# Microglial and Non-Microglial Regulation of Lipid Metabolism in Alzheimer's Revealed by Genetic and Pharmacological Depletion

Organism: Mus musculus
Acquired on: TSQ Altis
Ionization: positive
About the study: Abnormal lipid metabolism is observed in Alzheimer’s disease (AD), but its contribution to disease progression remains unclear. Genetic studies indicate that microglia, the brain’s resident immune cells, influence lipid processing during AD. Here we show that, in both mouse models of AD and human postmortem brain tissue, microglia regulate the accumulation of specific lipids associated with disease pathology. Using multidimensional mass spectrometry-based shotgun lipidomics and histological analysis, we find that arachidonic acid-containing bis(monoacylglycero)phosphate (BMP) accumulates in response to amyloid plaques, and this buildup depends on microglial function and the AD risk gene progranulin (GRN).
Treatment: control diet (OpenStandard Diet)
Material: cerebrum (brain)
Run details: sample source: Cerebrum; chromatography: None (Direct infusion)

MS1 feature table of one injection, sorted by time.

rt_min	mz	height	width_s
0.68	705.4	6.9e4	6
0.68	800.6	6.8e4	9
0.68	580.4	6.1e4	6
0.70	766.6	1.4e6	5
0.70	754.5	5.7e5	3
0.70	811.6	2.6e5	4
0.70	810.7	2.3e5	4
0.70	939.0	1.8e5	5
0.70	654.8	1.5e5	4
0.70	554.3	1.5e5	7
0.70	765.6	1.2e5	4
0.70	653.7	1.0e5	5
0.70	852.4	1.0e5	4
0.70	500.3	9.6e4	4
0.70	851.5	7.5e4	3
0.70	557.2	7.4e4	5
0.70	500.8	6.7e4	8
0.70	708.8	6.5e4	4
0.72	753.6	6.9e5	4
0.72	794.6	5.7e5	3
0.72	752.7	3.1e5	4
0.72	751.5	2.7e5	9
0.72	696.6	2.4e5	5
0.72	595.7	2.2e5	6
0.72	840.6	2.2e5	6
0.72	553.3	2.0e5	4
0.72	782.6	2.0e5	5
0.72	752.2	1.9e5	5
0.72	750.5	1.9e5	5
0.72	697.3	1.8e5	8
0.72	552.6	1.7e5	7
0.72	781.5	1.3e5	4
0.72	825.7	1.2e5	8
0.72	793.6	1.2e5	3
0.72	723.6	9.7e4	7
0.72	941.4	8.3e4	6
0.72	839.7	6.0e4	6
0.73	830.6	4.0e5	3
0.73	798.6	3.9e5	4
0.73	773.6	3.2e5	5
0.73	569.5	2.4e5	5
0.73	772.5	1.9e5	7
0.73	919.7	1.6e5	4
0.73	771.5	1.4e5	3
0.73	918.8	8.5e4	5
0.73	687.0	8.0e4	7
0.73	567.5	6.9e4	5
0.75	816.6	5.7e5	4
0.75	727.7	3.3e5	4
0.75	695.6	2.4e5	6
0.75	788.6	2.4e5	5
0.75	638.3	2.1e5	6
0.75	815.8	1.9e5	4
0.75	786.7	1.6e5	4
0.75	726.7	1.5e5	4
0.75	875.5	1.3e5	4
0.75	521.2	1.2e5	4
0.75	785.7	1.1e5	5
0.75	593.3	1.0e5	7
0.75	519.3	9.7e4	4
0.75	979.5	8.1e4	4
0.75	785.0	7.5e4	6
0.75	520.4	7.0e4	4
0.75	860.5	6.1e4	7
0.75	726.2	6.1e4	8
0.77	731.5	2.3e5	5
0.77	791.6	2.2e5	5
0.77	641.8	2.0e5	8
0.77	790.6	1.9e5	6
0.77	881.8	1.7e5	6
0.77	988.7	1.5e5	3
0.77	641.0	1.3e5	4
0.77	686.4	1.1e5	7
0.77	610.5	8.6e4	4
0.77	866.8	8.2e4	4
0.77	522.7	7.9e4	7
0.77	880.9	7.6e4	4
0.77	685.5	7.5e4	5
0.77	611.3	7.0e4	6
0.77	805.3	6.9e4	5
0.77	760.4	6.7e4	3
0.77	730.2	6.6e4	6
0.77	575.4	6.2e4	5
0.78	740.6	3.0e6	4
0.78	681.5	2.1e6	4
0.78	739.6	5.0e5	5
0.78	738.7	5.0e5	4
0.78	737.3	1.4e5	5
0.78	563.0	1.2e5	3
0.78	736.6	1.2e5	4
0.78	987.2	9.5e4	4
0.78	545.4	7.9e4	4
0.78	589.7	7.4e4	5
5.02	701.8	2.7e5	253
5.02	667.2	2.3e5	315
5.02	716.5	2.2e5	339
5.02	614.4	1.7e5	321
5.04	674.4	8.9e6	316
5.04	734.6	4.7e6	314
5.04	810.6	2.7e6	3
